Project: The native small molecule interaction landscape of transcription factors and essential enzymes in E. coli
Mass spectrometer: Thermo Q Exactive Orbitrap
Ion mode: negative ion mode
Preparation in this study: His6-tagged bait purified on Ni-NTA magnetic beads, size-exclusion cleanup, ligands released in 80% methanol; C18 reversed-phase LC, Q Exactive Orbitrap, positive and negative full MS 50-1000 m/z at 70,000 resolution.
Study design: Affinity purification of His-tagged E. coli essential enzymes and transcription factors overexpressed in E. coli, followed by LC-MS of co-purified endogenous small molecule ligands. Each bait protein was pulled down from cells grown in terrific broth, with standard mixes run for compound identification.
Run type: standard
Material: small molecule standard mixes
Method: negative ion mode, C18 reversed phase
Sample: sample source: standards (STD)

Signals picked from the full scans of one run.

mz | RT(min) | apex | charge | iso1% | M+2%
398.844 | 2.62 | 1.8e4 | - | - | -
538.830 | 2.62 | 1.3e4 | - | - | -
454.842 | 2.62 | 1.2e4 | - | - | -
247.119 | 2.62 | 1.2e4 | - | - | -
584.800 | 2.62 | 1.1e4 | - | - | -
264.935 | 2.62 | 1.0e4 | - | - | -
294.910 | 2.62 | 1.0e4 | - | - | -
490.826 | 2.62 | 9.8e3 | - | - | -
474.850 | 2.62 | 8.6e3 | - | - | -
248.936 | 2.62 | 8.3e3 | - | - | -
171.065 | 2.62 | 7.6e3 | - | - | -
400.827 | 2.62 | 6.8e3 | - | - | -
442.841 | 2.64 | 1.4e4 | - | - | -
300.894 | 2.64 | 1.3e4 | - | - | -
506.797 | 2.64 | 1.2e4 | - | - | -
486.792 | 2.64 | 1.2e4 | - | - | -
522.799 | 2.64 | 1.1e4 | - | - | -
252.073 | 2.64 | 1.1e4 | - | - | -
348.883 | 2.64 | 1.1e4 | - | - | -
284.925 | 2.64 | 1.0e4 | - | - | -
178.998 | 2.64 | 8.9e3 | - | - | -
372.888 | 2.64 | 8.7e3 | - | - | -
255.029 | 2.66 | 5.0e4 | - | - | -
220.929 | 2.66 | 1.6e4 | - | - | -
229.050 | 2.66 | 1.4e4 | - | - | -
564.829 | 2.66 | 1.4e4 | - | - | -
322.941 | 2.66 | 1.2e4 | - | - | -
345.050 | 2.66 | 1.1e4 | - | - | -
378.882 | 2.66 | 1.0e4 | - | - | -
370.849 | 2.66 | 1.0e4 | - | - | -
517.826 | 2.66 | 9.5e3 | - | - | -
282.929 | 2.66 | 8.8e3 | - | - | -
530.786 | 2.66 | 8.5e3 | - | - | -
157.050 | 2.66 | 8.4e3 | - | - | -
454.856 | 2.66 | 7.8e3 | - | - | -
257.910 | 2.66 | 7.8e3 | - | - | -
343.158 | 2.66 | 7.7e3 | - | - | -
490.858 | 2.68 | 1.3e4 | - | - | -
636.781 | 2.68 | 1.2e4 | - | - | -
297.029 | 2.68 | 1.2e4 | - | - | -
360.870 | 2.68 | 9.7e3 | - | - | -
446.835 | 2.68 | 9.6e3 | - | - | -
214.948 | 2.68 | 9.6e3 | - | - | -
460.792 | 2.68 | 9.6e3 | - | - | -
298.862 | 2.68 | 9.4e3 | - | - | -
360.901 | 2.68 | 8.5e3 | - | - | -
222.976 | 2.68 | 8.5e3 | - | - | -
229.087 | 2.70 | 7.5e4 | - | - | -
173.044 | 2.70 | 8.3e3 | - | - | -
261.943 | 2.70 | 7.9e3 | - | - | -
330.098 | 2.72 | 1.4e4 | - | - | -
190.087 | 2.72 | 1.1e4 | - | - | -
215.092 | 2.74 | 1.1e5 | 1 | 15 | -
167.070 | 2.74 | 3.4e4 | - | - | -
217.034 | 2.74 | 1.5e4 | - | - | -
164.983 | 2.74 | 1.2e4 | - | - | -
198.954 | 2.74 | 1.2e4 | - | - | -
222.850 | 2.74 | 8.3e3 | - | - | -
182.988 | 2.75 | 9.2e4 | - | - | -
417.994 | 2.75 | 7.6e4 | 1 | 22 | -
371.101 | 2.75 | 5.7e4 | - | - | -
292.955 | 2.75 | 4.8e4 | - | - | -
517.024 | 2.75 | 4.4e4 | - | - | -
353.996 | 2.75 | 4.3e4 | - | - | -
483.954 | 2.75 | 4.3e4 | - | - | -
308.007 | 2.75 | 3.9e4 | - | - | -
273.981 | 2.75 | 3.4e4 | - | - | -
218.031 | 2.75 | 3.3e4 | - | - | -
563.929 | 2.75 | 3.1e4 | - | - | -
537.930 | 2.75 | 2.8e4 | - | - | -
278.007 | 2.75 | 2.8e4 | - | - | -
371.988 | 2.75 | 2.7e4 | - | - | -
515.926 | 2.75 | 2.6e4 | - | - | -
219.027 | 2.75 | 2.5e4 | - | - | -
289.129 | 2.75 | 2.4e4 | - | - | -
567.906 | 2.75 | 2.3e4 | - | - | -
262.038 | 2.75 | 2.3e4 | - | - | -
301.035 | 2.75 | 2.2e4 | - | - | -
307.991 | 2.75 | 2.2e4 | - | - | -
216.066 | 2.75 | 2.1e4 | - | - | -
501.961 | 2.75 | 1.9e4 | - | - | -
455.053 | 2.75 | 1.9e4 | - | - | -
259.155 | 2.75 | 1.8e4 | - | - | -
425.939 | 2.75 | 1.8e4 | - | - | -
334.898 | 2.75 | 1.8e4 | - | - | -
239.014 | 2.75 | 1.7e4 | - | - | -
260.041 | 2.75 | 1.7e4 | - | - | -
319.986 | 2.75 | 1.5e4 | - | - | -
175.052 | 2.75 | 1.5e4 | - | - | -
322.984 | 2.75 | 1.4e4 | - | - | -
551.942 | 2.75 | 1.3e4 | - | - | -
369.969 | 2.75 | 1.3e4 | - | - | -
321.987 | 2.75 | 1.3e4 | - | - | -
280.005 | 2.75 | 1.3e4 | - | - | -
475.961 | 2.75 | 1.1e4 | - | - | -
261.041 | 2.75 | 1.1e4 | - | - | -
357.138 | 2.75 | 8.7e3 | - | - | -
343.994 | 2.75 | 8.6e3 | - | - | -
505.936 | 2.75 | 8.3e3 | - | - | -
299.113 | 2.75 | 8.2e3 | - | - | -
269.103 | 2.75 | 8.1e3 | - | - | -
267.124 | 2.75 | 7.6e3 | - | - | -
230.013 | 2.77 | 1.1e5 | 1 | 14 | 24
247.979 | 2.77 | 1.1e5 | 1 | 11 | 34
303.087 | 2.77 | 1.0e5 | - | - | -
563.029 | 2.77 | 9.6e4 | 1 | 24 | -
423.043 | 2.77 | 8.5e4 | 1 | 19 | -
387.066 | 2.77 | 7.5e4 | 1 | 28 | -
172.039 | 2.77 | 7.4e4 | - | - | -
338.019 | 2.77 | 7.2e4 | 1 | 19 | 22
372.001 | 2.77 | 6.6e4 | - | - | -
417.094 | 2.77 | 6.2e4 | 1 | 28 | -
423.943 | 2.77 | 5.8e4 | - | - | -
562.129 | 2.77 | 5.4e4 | - | - | -
407.973 | 2.77 | 5.1e4 | 1 | 17 | -
157.086 | 2.77 | 5.0e4 | - | - | -
467.976 | 2.77 | 4.5e4 | 1 | 25 | -
325.996 | 2.77 | 3.7e4 | - | - | -
377.937 | 2.77 | 3.4e4 | - | - | -
333.155 | 2.77 | 3.3e4 | - | - | -
501.059 | 2.77 | 2.9e4 | - | - | -
257.045 | 2.77 | 2.9e4 | - | - | -
283.956 | 2.77 | 2.9e4 | - | - | -
242.031 | 2.77 | 2.7e4 | - | - | -
517.923 | 2.77 | 2.6e4 | - | - | -
613.912 | 2.77 | 2.6e4 | - | - | -
391.995 | 2.77 | 2.5e4 | - | - | -
262.001 | 2.77 | 2.4e4 | - | - | -
455.953 | 2.77 | 2.3e4 | - | - | -
285.953 | 2.77 | 2.2e4 | - | - | -
342.057 | 2.77 | 2.0e4 | - | - | -
244.029 | 2.77 | 1.9e4 | - | - | -
153.867 | 2.77 | 1.9e4 | - | - | -
361.966 | 2.77 | 1.8e4 | - | - | -
368.012 | 2.77 | 1.8e4 | - | - | -
269.025 | 2.77 | 1.8e4 | - | - | -
547.952 | 2.77 | 1.8e4 | - | - | -
553.000 | 2.77 | 1.7e4 | - | - | -
424.071 | 2.77 | 1.7e4 | - | - | -
483.054 | 2.77 | 1.6e4 | - | - | -
375.944 | 2.77 | 1.6e4 | - | - | -
437.964 | 2.77 | 1.6e4 | - | - | -
645.884 | 2.77 | 1.5e4 | - | - | -
437.948 | 2.77 | 1.5e4 | - | - | -
385.968 | 2.77 | 1.4e4 | - | - | -
379.934 | 2.77 | 1.3e4 | - | - | -
485.949 | 2.77 | 1.3e4 | - | - | -
196.037 | 2.77 | 1.3e4 | - | - | -
369.991 | 2.77 | 1.3e4 | - | - | -
313.062 | 2.77 | 1.3e4 | - | - | -
426.010 | 2.77 | 1.2e4 | - | - | -
190.050 | 2.77 | 1.2e4 | - | - | -
355.992 | 2.77 | 1.1e4 | - | - | -
599.878 | 2.77 | 9.5e3 | - | - | -
441.978 | 2.77 | 8.6e3 | - | - | -
183.102 | 2.79 | 8.6e4 | 1 | 14 | -
288.070 | 2.79 | 6.9e4 | 2 | 35 | -
227.034 | 2.79 | 3.5e4 | - | - | -
353.114 | 2.79 | 1.4e4 | - | - | -
266.082 | 2.79 | 1.3e4 | - | - | -
212.075 | 2.79 | 8.4e3 | - | - | -
577.147 | 2.81 | 8.5e4 | 1 | 36 | -
419.128 | 2.81 | 5.9e4 | - | - | -
188.071 | 2.81 | 5.7e4 | - | - | -
491.925 | 2.81 | 1.5e4 | - | - | -
256.919 | 2.83 | 9.3e4 | - | - | -
397.935 | 2.83 | 6.0e4 | - | - | -
258.916 | 2.83 | 3.7e4 | - | - | -
299.028 | 2.83 | 3.6e4 | - | - | -
407.001 | 2.83 | 3.3e4 | - | - | -
252.000 | 2.83 | 3.2e4 | - | - | -
239.982 | 2.83 | 2.6e4 | - | - | -
286.084 | 2.83 | 1.9e4 | - | - | -
155.865 | 2.83 | 1.3e4 | - | - | -
300.858 | 2.83 | 1.2e4 | - | - | -
266.947 | 2.84 | 3.0e4 | - | - | -
327.044 | 2.84 | 2.4e4 | - | - | -
303.040 | 2.84 | 1.8e4 | - | - | -
203.128 | 2.84 | 1.2e4 | - | - | -
286.072 | 2.86 | 7.2e4 | 1 | 20 | -
259.118 | 2.86 | 5.7e4 | - | - | -
173.081 | 2.86 | 3.3e4 | - | - | -
311.132 | 2.86 | 2.5e4 | - | - | -
396.003 | 2.86 | 1.6e4 | - | - | -
432.166 | 2.86 | 1.5e4 | - | - | -
343.158 | 2.86 | 1.2e4 | - | - | -
357.174 | 2.86 | 1.0e4 | - | - | -
401.182 | 2.86 | 1.0e4 | - | - | -
298.071 | 2.86 | 1.0e4 | - | - | -
396.848 | 2.86 | 9.8e3 | - | - | -
333.061 | 2.88 | 4.8e4 | - | - | -
228.066 | 2.88 | 3.9e4 | - | - | -
330.062 | 2.88 | 3.2e4 | - | - | -
459.093 | 2.88 | 2.5e4 | - | - | -
242.082 | 2.88 | 2.3e4 | - | - | -
351.989 | 2.88 | 2.0e4 | - | - | -
287.045 | 2.88 | 1.2e4 | - | - | -
154.897 | 2.88 | 9.8e3 | - | - | -
282.891 | 2.88 | 9.4e3 | - | - | -
407.192 | 2.90 | 2.7e4 | - | - | -
